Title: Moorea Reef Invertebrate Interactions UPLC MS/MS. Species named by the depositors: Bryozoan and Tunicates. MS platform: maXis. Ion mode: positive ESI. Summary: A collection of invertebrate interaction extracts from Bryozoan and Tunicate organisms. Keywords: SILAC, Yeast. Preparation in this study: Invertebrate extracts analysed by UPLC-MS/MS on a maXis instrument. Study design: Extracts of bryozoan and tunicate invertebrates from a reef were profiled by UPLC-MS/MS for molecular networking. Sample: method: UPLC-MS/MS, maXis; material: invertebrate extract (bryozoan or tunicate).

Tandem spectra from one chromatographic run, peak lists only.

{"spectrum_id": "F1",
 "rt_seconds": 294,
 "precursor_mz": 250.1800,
 "moz": [93.0651,98.9743,104.9946,107.0816,109.0935,125.9883,137.0624,147.9103,164.9236,168.9193,171.1524,174.9803,180.9448,198.9276,216.9372,223.0908,230.9421,234.9496],
 "rel_int": [19,19,15,21,20,21,19,22,22,16,20,17,16,51,26,15,19,100]}

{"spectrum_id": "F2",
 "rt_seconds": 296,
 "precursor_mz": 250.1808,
 "moz": [57.0372,107.0858,121.0263,140.9173,155.9186,164.0538,189.9364,192.9581,194.9049,198.9246,200.9097,200.9464,208.9184,212.9118,218.9425,230.9423,234.9481,238.9201],
 "rel_int": [30,46,34,32,53,28,46,48,42,72,35,55,32,38,33,36,100,42]}

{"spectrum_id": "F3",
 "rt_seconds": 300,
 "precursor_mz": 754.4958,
 "moz": [105.0658,181.9520,213.2584,221.2319,275.2689,301.2957,308.0934,340.2816,340.3514,341.2830,411.8372,436.2202,437.1889,438.1902,508.2804,611.8063,612.2295,665.0656],
 "rel_int": [15,19,14,17,18,15,19,100,19,35,24,15,40,17,15,20,15,14]}

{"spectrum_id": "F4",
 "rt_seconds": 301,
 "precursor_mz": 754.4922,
 "moz": [242.0073,256.2744,340.2853,341.2885,411.3494,417.0773,437.1921,438.1837,452.3776,452.8600,502.7983,507.9671,527.2431,533.4679,584.7980,648.2474,654.7557,735.3430],
 "rel_int": [14,13,100,47,13,13,45,13,18,14,12,14,17,16,19,12,13,18]}

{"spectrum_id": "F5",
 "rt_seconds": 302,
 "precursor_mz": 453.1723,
 "moz": [123.0898,270.3355,278.9249,296.2019,331.9218,333.1331,335.8541,339.2452,342.9111,358.8523,368.8185,370.9913,379.8432,394.8349,396.8372,414.8584,418.3178,447.8506],
 "rel_int": [45,52,46,45,45,45,54,45,48,56,48,65,47,56,74,100,58,56]}

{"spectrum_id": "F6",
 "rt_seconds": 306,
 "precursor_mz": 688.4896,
 "moz": [88.9255,130.8817,195.0219,270.0343,274.0595,274.2729,275.2768,296.2549,297.2532,413.2660,419.2452,488.3292,496.8399,509.5779,528.7332,537.4630,546.7526,559.8098],
 "rel_int": [6,7,5,5,5,100,26,14,6,5,7,6,6,5,5,7,5,5]}

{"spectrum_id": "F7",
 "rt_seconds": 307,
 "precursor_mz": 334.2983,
 "moz": [104.0701,132.1024,135.0765,162.1135,197.0464,214.2211,221.9220,242.2491,243.2490,245.1082,258.9336,261.9154,269.9199,270.8878,272.2646,285.1707,286.2704,287.2772],
 "rel_int": [28,18,15,17,15,18,21,100,35,15,16,28,19,23,16,16,19,15]}

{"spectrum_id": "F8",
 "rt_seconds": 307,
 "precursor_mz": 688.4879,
 "moz": [151.9359,241.0337,257.2720,260.7322,262.8014,268.3211,274.2738,275.2778,275.8669,279.9418,296.2557,382.2108,413.2800,463.8375,519.2858,549.7517,589.8068,638.3701],
 "rel_int": [4,5,5,5,4,4,100,16,5,4,12,4,5,6,5,4,4,4]}

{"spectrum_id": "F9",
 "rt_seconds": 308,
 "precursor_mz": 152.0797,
 "moz": [66.9986,87.0227,105.0320,105.1108,110.0053,110.0199,113.0065,114.0367,116.9303,117.9347,124.0069,124.0690,125.8699,131.9052,134.9371,136.9390,138.0257,140.0002],
 "rel_int": [15,33,35,13,39,12,39,58,76,28,35,32,12,32,100,39,31,35]}

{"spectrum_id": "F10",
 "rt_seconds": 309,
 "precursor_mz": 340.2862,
 "moz": [177.7883,180.9903,206.9021,229.0779,229.1110,238.1673,240.2314,240.2683,261.0244,261.9282,297.8706,298.2827,299.8959,310.9245,323.2205,329.8877,330.0575,333.1433],
 "rel_int": [53,50,34,47,55,44,100,42,43,43,42,39,33,40,63,46,52,35]}

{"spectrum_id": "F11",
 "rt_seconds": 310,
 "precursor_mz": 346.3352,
 "moz": [97.9886,102.0864,102.9685,134.0589,135.0533,140.9597,146.1161,205.7736,205.8107,239.9386,262.7755,266.2823,266.9381,280.1314,284.2947,285.3005,298.3067,322.8845],
 "rel_int": [8,9,9,13,10,8,8,9,9,10,9,9,12,10,100,48,12,9]}

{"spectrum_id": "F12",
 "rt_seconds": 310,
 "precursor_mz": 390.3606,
 "moz": [102.0884,120.0959,132.1040,140.0873,170.1573,195.0079,240.9625,242.9239,269.9198,284.2920,285.2932,291.9004,314.8331,328.3185,329.1956,354.8801,372.3506,390.3587],
 "rel_int": [20,25,19,18,19,20,17,18,23,86,33,23,20,100,21,18,35,79]}

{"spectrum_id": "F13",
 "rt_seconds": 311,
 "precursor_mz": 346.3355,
 "moz": [102.0920,106.0980,150.1130,162.0980,165.1612,180.7790,184.9857,216.1057,234.9065,240.2690,258.2804,283.2794,283.8622,284.2924,285.2964,286.2950,328.3217,346.3314],
 "rel_int": [11,8,7,7,7,8,6,6,11,8,6,6,6,100,15,6,22,21]}

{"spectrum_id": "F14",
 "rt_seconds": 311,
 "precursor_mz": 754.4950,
 "moz": [68.0642,186.2321,206.8363,245.0863,249.2389,286.3036,298.2655,306.0931,308.0998,340.2798,341.2824,341.3432,343.6659,392.2969,427.3321,437.1894,439.2042,616.7611],
 "rel_int": [7,7,7,6,6,8,7,7,9,100,35,10,7,7,7,16,8,6]}

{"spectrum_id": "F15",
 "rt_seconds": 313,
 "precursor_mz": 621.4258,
 "moz": [176.1294,188.0742,222.0049,226.9516,399.2531,452.2845,477.8896,485.8050,487.0245,499.4278,510.7951,514.7947,515.5125,524.2240,583.7884,609.4331,619.4340,621.4180],
 "rel_int": [4,6,4,5,4,8,6,5,5,5,4,6,4,5,6,5,5,100]}

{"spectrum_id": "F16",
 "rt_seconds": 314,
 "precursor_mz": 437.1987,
 "moz": [173.0704,233.9109,241.0029,259.0949,303.1195,303.2708,324.2825,325.2802,328.3188,341.1634,372.3482,375.2207,377.8026,400.3350,400.8406,407.1811,425.7538,437.1944],
 "rel_int": [6,6,4,6,14,4,5,4,4,4,5,5,7,5,6,5,5,100]}

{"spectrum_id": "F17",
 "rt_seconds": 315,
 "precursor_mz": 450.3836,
 "moz": [61.0716,114.0925,157.8743,225.2470,226.8858,289.1107,300.2876,308.8520,313.0995,344.3138,345.3154,375.8451,387.8544,388.3535,399.8775,422.8736,430.8373,450.3801],
 "rel_int": [23,20,19,20,21,20,19,19,20,100,18,25,18,18,18,19,20,66]}

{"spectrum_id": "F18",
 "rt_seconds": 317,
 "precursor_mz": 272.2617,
 "moz": [70.0392,100.0743,101.0761,102.0884,112.9934,118.0914,141.0187,178.9195,180.9474,191.9398,194.9079,196.2068,197.9827,212.2344,219.0924,237.0788,244.0318,254.2472],
 "rel_int": [25,59,34,29,25,28,29,26,31,38,28,25,31,33,25,30,27,100]}

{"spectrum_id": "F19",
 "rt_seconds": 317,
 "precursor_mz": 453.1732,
 "moz": [179.1114,194.1478,210.1821,214.9144,238.2536,239.2612,255.9623,282.9179,292.9037,300.2901,301.2943,301.9557,303.1064,315.8856,388.3403,389.8581,450.3777,451.3801],
 "rel_int": [20,18,18,20,18,18,18,20,24,100,58,23,20,22,41,21,34,33]}

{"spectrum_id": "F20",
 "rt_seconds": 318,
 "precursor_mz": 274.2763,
 "moz": [48.0285,98.9892,105.0290,105.0718,106.0875,110.9736,136.0858,145.0982,158.9212,161.1014,175.0615,176.9363,198.9285,216.9368,230.2348,244.9519,256.2622,271.9096],
 "rel_int": [51,52,65,53,57,84,45,45,46,46,44,45,100,58,55,51,47,61]}

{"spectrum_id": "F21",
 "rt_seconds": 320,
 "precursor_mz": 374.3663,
 "moz": [102.0902,132.9282,138.0327,241.9359,254.1327,268.3028,275.8633,292.2878,304.0433,312.3242,312.8914,325.8755,337.8705,354.9061,356.3464,356.8787,357.3453,374.3616],
 "rel_int": [30,31,27,33,29,37,32,28,28,100,36,26,31,28,34,31,28,79]}

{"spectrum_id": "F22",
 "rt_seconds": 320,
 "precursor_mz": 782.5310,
 "moz": [184.0777,322.2949,331.1821,368.3117,369.3147,423.4745,437.1884,453.1559,531.1960,571.7120,596.8840,620.7435,625.7188,629.6155,633.7346,645.8539,660.7081,732.9927],
 "rel_int": [13,10,10,100,10,10,35,12,11,12,11,10,12,11,14,12,10,11]}

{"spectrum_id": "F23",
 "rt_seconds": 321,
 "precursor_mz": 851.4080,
 "moz": [162.0779,313.9765,331.9975,374.4506,433.3387,436.1961,437.1931,438.1980,439.1959,523.7874,588.5803,615.9915,681.4834,688.1769,712.6901,721.6865,729.6429,789.0548],
 "rel_int": [7,9,7,8,9,7,100,27,13,7,7,6,9,8,6,8,7,7]}

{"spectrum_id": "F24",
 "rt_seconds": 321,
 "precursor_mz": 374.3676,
 "moz": [118.0991,119.0911,123.9495,163.1508,269.2735,270.3025,275.8472,300.2856,312.3256,313.3248,320.9649,332.0627,336.3315,354.3376,354.8890,355.3383,356.8954,374.3645],
 "rel_int": [23,22,24,21,24,32,23,23,100,38,24,27,33,32,46,40,27,64]}

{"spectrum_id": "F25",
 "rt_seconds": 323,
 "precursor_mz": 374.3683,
 "moz": [97.1164,132.1013,198.9510,212.9159,226.2179,249.0755,304.8971,312.0758,312.3249,313.2047,314.3404,333.1396,349.9290,354.3453,355.3383,356.3568,362.1633,374.3642],
 "rel_int": [21,25,26,23,23,21,25,26,98,19,29,20,19,26,20,19,21,100]}

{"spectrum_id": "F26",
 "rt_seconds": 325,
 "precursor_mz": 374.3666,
 "moz": [102.0963,110.9753,156.0897,157.1227,175.0249,180.0387,187.1042,230.0842,292.9341,295.8860,312.3247,312.6696,313.3331,338.9218,354.8800,356.9246,370.8790,374.3623],
 "rel_int": [19,15,15,16,14,15,18,15,15,12,100,12,31,14,18,13,14,17]}

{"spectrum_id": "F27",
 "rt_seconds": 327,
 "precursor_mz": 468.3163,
 "moz": [98.9853,135.0000,149.1318,155.8066,184.0728,194.9299,253.0651,258.2808,272.0969,285.2442,286.8791,295.2466,303.1871,318.8511,342.3541,370.8770,382.8482,466.3718],
 "rel_int": [20,20,23,26,100,20,23,22,23,26,21,20,19,21,28,23,23,23]}

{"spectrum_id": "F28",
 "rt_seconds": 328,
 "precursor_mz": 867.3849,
 "moz": [299.1281,402.0155,405.8610,432.2165,437.1825,438.2310,441.0314,446.7346,450.2643,453.1664,454.1727,455.1732,456.1669,597.2142,720.1150,786.0335,786.6080,794.7454],
 "rel_int": [6,7,7,6,10,6,6,6,7,100,37,37,6,7,7,6,6,7]}

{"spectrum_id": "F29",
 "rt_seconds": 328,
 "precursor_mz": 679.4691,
 "moz": [114.9429,163.1403,194.0978,226.9483,256.2646,380.1522,390.2193,431.4147,437.1922,454.8213,520.5149,529.1624,530.7374,551.1275,568.7765,591.7198,636.7722,679.4606],
 "rel_int": [14,11,14,11,14,15,11,13,20,15,10,12,12,11,13,14,14,100]}

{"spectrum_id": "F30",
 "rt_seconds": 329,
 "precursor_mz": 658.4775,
 "moz": [98.0949,117.0946,133.9644,135.9515,165.1253,244.2649,245.2645,251.1798,323.3096,437.1895,438.1853,476.1514,477.1198,494.7798,534.7313,547.8359,557.2284,610.7883],
 "rel_int": [38,59,41,36,38,100,44,36,49,41,50,41,40,35,35,41,53,50]}

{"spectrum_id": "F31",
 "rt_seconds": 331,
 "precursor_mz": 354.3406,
 "moz": [106.0836,111.0172,136.9901,140.9824,171.1185,182.0674,200.9236,201.9737,263.0462,307.1272,310.3096,311.3243,312.8773,319.9461,320.8967,336.3222,337.3260,354.3372],
 "rel_int": [52,64,60,60,52,65,71,55,62,68,76,52,58,52,62,83,65,100]}

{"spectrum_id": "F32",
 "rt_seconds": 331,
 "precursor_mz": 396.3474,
 "moz": [119.0844,146.1281,156.0029,203.1033,212.9129,236.0875,259.1690,272.8357,280.1945,302.9241,303.1976,319.3806,336.3266,338.3352,341.2364,377.8948,382.3660,396.3421],
 "rel_int": [94,47,52,100,42,40,81,46,43,50,56,44,83,83,42,43,43,83]}

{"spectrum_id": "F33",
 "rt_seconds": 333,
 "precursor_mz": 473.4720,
 "moz": [86.0845,119.0866,135.0509,160.0734,200.1996,245.0800,254.1073,256.2665,256.9848,258.2202,269.9196,299.0972,300.2955,309.8661,311.2506,408.8720,415.2215,453.2237],
 "rel_int": [31,68,29,24,100,23,24,76,33,24,38,22,31,22,31,40,35,25]}

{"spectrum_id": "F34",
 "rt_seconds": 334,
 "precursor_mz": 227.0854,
 "moz": [97.9947,110.9755,121.0417,138.0236,138.9622,140.9859,143.9462,143.9951,156.9709,166.9552,167.9335,172.9658,174.9872,184.9696,185.9660,191.9401,201.9910,202.9816],
 "rel_int": [34,33,37,39,27,27,40,32,31,63,38,35,63,100,28,28,31,27]}

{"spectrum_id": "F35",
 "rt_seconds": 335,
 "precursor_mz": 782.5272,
 "moz": [216.8813,299.3211,302.9832,314.2654,367.2916,367.8025,367.9055,368.3116,369.3157,370.3138,381.1733,396.3511,437.1937,438.1976,556.7926,596.2870,644.6368,686.7007],
 "rel_int": [8,9,11,7,7,7,9,100,39,15,7,8,30,7,7,8,8,8]}

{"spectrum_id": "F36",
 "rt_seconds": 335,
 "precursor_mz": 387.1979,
 "moz": [46.9132,101.0614,119.8868,132.1036,142.0457,146.1181,175.0148,233.0446,255.8798,261.2689,266.2810,275.0612,284.2930,302.8898,327.8932,328.3201,372.3519,373.3773],
 "rel_int": [14,15,11,12,12,35,65,12,12,14,12,12,35,13,12,100,13,12]}

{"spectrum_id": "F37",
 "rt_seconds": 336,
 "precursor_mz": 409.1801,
 "moz": [90.9285,171.1187,181.0492,182.0569,221.9250,258.0511,261.1403,293.7146,300.2199,315.3029,316.8552,318.9191,335.8608,353.8693,360.2471,391.2341,405.4289,409.1783],
 "rel_int": [47,39,37,39,40,34,45,43,37,34,71,34,32,34,33,41,49,100]}

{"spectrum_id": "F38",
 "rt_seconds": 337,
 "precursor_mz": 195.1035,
 "moz": [100.9820,113.9110,115.0517,116.9318,120.9407,121.0274,122.0325,122.9967,124.9899,134.9376,138.9569,139.0345,140.9478,151.0055,152.9449,156.9597,158.9931,174.9719],
 "rel_int": [28,21,19,45,20,100,21,21,28,10,53,15,28,22,43,92,18,67]}

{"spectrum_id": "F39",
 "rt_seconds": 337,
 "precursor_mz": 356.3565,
 "moz": [119.0865,143.0881,211.9590,222.8946,224.2000,230.9237,242.8988,255.1354,261.0627,266.9703,280.3008,284.2909,286.1350,320.9178,336.3264,337.3391,338.3418,354.3354],
 "rel_int": [25,27,27,26,23,23,25,28,29,22,24,24,22,24,39,22,58,100]}

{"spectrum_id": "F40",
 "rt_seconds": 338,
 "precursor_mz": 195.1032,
 "moz": [77.9789,88.9292,95.0498,100.9521,116.9324,121.0282,122.0281,124.0047,135.9399,138.9502,139.9955,147.8425,148.9595,150.8247,156.9692,163.0260,174.9713,176.9829],
 "rel_int": [55,40,36,50,47,85,53,36,45,66,45,38,43,31,77,44,100,40]}

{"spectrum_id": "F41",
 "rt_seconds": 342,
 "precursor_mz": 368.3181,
 "moz": [110.9713,116.0760,135.0811,159.9804,174.8147,184.0077,212.0607,227.0955,228.2299,232.9626,243.2714,261.2013,268.2639,299.8961,299.9374,311.8723,322.3095,333.3940],
 "rel_int": [37,31,36,31,29,28,31,36,34,34,33,32,100,37,31,30,67,29]}

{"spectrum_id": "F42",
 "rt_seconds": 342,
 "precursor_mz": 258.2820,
 "moz": [87.0172,102.0885,107.0855,109.1040,114.0280,117.0681,136.0769,150.0467,159.0058,176.9592,181.0706,212.9218,218.9366,234.9391,240.0249,240.2679,252.9464,258.2788],
 "rel_int": [48,41,51,55,43,43,74,38,41,44,41,40,59,48,44,65,46,100]}

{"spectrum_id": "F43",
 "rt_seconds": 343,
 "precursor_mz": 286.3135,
 "moz": [110.9754,128.9547,162.9450,174.1842,175.0541,175.1883,192.9581,198.9270,208.9327,214.2444,215.8866,216.9370,224.8859,234.9492,244.9277,254.9389,260.9603,275.0284],
 "rel_int": [41,42,73,33,37,41,40,35,40,43,36,79,44,100,34,36,45,43]}

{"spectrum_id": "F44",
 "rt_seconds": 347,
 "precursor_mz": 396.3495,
 "moz": [121.1052,136.9297,145.0674,154.9391,188.0361,191.0784,216.9721,242.2053,297.9222,299.1594,319.8894,329.3714,331.3380,336.3240,338.3396,355.1762,372.9047,380.3505],
 "rel_int": [60,48,59,47,49,56,74,51,68,54,55,56,52,79,82,49,57,100]}

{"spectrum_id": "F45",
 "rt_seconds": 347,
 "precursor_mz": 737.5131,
 "moz": [184.0671,211.0337,211.0915,255.1040,294.1442,419.1758,422.3295,425.2858,437.1945,438.1954,439.1918,440.2344,453.1629,511.7891,539.1241,554.3313,677.4285,726.5939],
 "rel_int": [71,54,59,54,53,62,51,67,92,78,50,67,50,64,57,100,53,51]}

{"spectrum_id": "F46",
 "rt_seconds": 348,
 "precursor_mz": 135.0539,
 "moz": [74.0738,97.9335,97.9867,120.0784,121.0853],
 "rel_int": [49,39,53,100,48]}

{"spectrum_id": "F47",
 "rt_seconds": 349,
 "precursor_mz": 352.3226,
 "moz": [67.0654,102.0895,110.9692,124.0070,194.9052,228.9697,248.1255,251.0666,261.9283,266.9577,267.1137,269.9232,274.1550,295.3633,322.1952,331.2258,336.3212,337.3304],
 "rel_int": [69,52,49,59,51,60,54,54,73,53,58,65,46,72,62,69,100,49]}

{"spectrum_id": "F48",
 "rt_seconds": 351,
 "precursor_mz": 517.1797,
 "moz": [122.9462,147.0168,184.0722,185.1427,192.0613,206.0735,220.0859,261.2272,292.9006,324.0975,369.1963,378.3711,395.4828,417.8253,451.2237,457.2307,458.2389,462.2498],
 "rel_int": [42,39,48,46,45,40,49,42,44,56,41,54,46,50,44,100,42,54]}

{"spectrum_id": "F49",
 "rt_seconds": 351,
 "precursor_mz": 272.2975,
 "moz": [87.0172,105.0660,107.0853,110.9762,112.9939,118.9175,124.9932,131.0046,134.9541,135.0788,138.9340,146.0513,190.9850,201.0536,214.1718,226.9218,254.2821,272.2955],
 "rel_int": [55,44,100,53,50,46,37,55,58,43,41,49,45,44,43,37,41,65]}

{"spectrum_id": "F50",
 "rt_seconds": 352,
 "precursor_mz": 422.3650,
 "moz": [161.1296,229.1471,231.1053,252.2655,295.9377,299.2590,302.9103,304.8554,306.8590,313.2083,320.8897,327.1083,357.3566,358.1774,359.2510,363.1861,419.3866,422.3593],
 "rel_int": [24,27,20,19,24,19,25,21,20,25,22,25,28,24,23,22,23,100]}

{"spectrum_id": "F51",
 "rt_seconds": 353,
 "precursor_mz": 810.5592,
 "moz": [60.9908,104.1062,140.0473,235.0985,266.1393,301.1440,395.2767,395.6762,396.3404,397.3488,398.3470,437.1941,504.3022,517.2343,641.8973,684.6951,688.0665,723.1664],
 "rel_int": [12,14,10,11,14,13,11,11,100,19,11,22,13,10,10,19,13,15]}

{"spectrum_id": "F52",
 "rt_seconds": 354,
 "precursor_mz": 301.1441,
 "moz": [79.9513,112.9915,118.9196,133.0315,137.0088,139.0183,140.9125,147.0576,152.0290,181.0224,184.0778,194.9065,200.0309,212.9217,213.9329,219.8674,228.0345,232.9261],
 "rel_int": [45,43,35,49,37,39,37,37,43,36,100,51,44,42,53,42,41,37]}

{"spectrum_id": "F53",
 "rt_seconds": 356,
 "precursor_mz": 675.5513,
 "moz": [156.0377,247.2458,261.1401,264.2639,361.8418,366.9522,450.7798,494.4618,502.4973,502.7892,503.5086,520.5153,536.5009,600.4708,602.7344,619.3867,626.7045,627.8303],
 "rel_int": [26,24,25,34,25,29,32,26,37,35,30,100,26,36,24,24,29,26]}

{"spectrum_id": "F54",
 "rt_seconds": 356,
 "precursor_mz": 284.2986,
 "moz": [112.8502,116.9864,118.9166,121.0154,127.0353,132.0287,172.9501,191.8849,205.0782,207.8905,230.9846,232.9476,234.9707,235.9473,241.0029,244.9465,260.9058,284.2954],
 "rel_int": [30,29,29,23,33,23,22,31,24,31,25,22,30,31,28,24,33,100]}

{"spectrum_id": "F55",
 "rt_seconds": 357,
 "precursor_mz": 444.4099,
 "moz": [145.0651,146.1163,177.1631,179.9911,276.8815,332.2186,338.3449,340.3887,341.0202,350.1490,380.3568,382.3670,383.3626,387.1693,426.3801,428.8910,441.3745,444.4034],
 "rel_int": [40,33,43,33,33,41,31,40,42,32,43,68,47,42,32,32,51,100]}

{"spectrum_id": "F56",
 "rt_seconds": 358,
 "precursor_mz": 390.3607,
 "moz": [104.1087,132.1075,142.0175,161.0264,171.1501,234.9069,236.8987,257.2648,283.1059,298.3072,300.3651,314.3928,314.8444,342.3340,363.3651,370.8878,372.3448,374.6665],
 "rel_int": [42,41,28,37,32,31,33,39,43,100,32,40,34,35,34,30,49,41]}

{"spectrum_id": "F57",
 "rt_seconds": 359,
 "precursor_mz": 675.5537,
 "moz": [117.9998,146.9808,223.1448,264.2658,328.1386,349.1526,352.3181,396.3460,397.3507,413.2482,461.2715,502.4469,502.4955,503.6067,520.5045,521.5046,525.2592,543.1271],
 "rel_int": [18,17,16,15,17,16,15,49,18,18,16,19,33,22,100,33,16,17]}

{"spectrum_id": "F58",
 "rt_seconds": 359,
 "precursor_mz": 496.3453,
 "moz": [94.9357,104.1059,119.0456,121.0701,125.0014,184.0728,185.0201,185.0766,284.2950,299.2559,313.2757,324.2982,325.2731,334.8631,338.1029,369.1620,406.2627,443.7976],
 "rel_int": [8,8,8,8,14,100,8,17,10,17,12,8,8,9,8,8,8,10]}

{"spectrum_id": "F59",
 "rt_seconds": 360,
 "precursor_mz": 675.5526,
 "moz": [188.0717,200.1044,221.2294,230.2115,264.2677,280.2583,312.0271,319.2426,349.2490,396.3484,451.1774,496.9822,502.5039,503.4996,504.5191,520.3156,520.5094,521.5171],
 "rel_int": [28,29,26,30,74,25,29,23,29,31,23,24,35,41,26,25,100,33]}

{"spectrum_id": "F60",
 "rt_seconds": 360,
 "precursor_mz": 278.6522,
 "moz": [104.1145,112.9940,135.0835,136.9345,149.0204,150.0249,164.0259,172.9527,184.0715,186.0939,192.9582,198.9272,231.9227,234.9546,240.1084,252.9708,259.9269,270.0345],
 "rel_int": [52,56,54,52,100,59,63,64,94,57,56,53,60,63,57,53,73,58]}
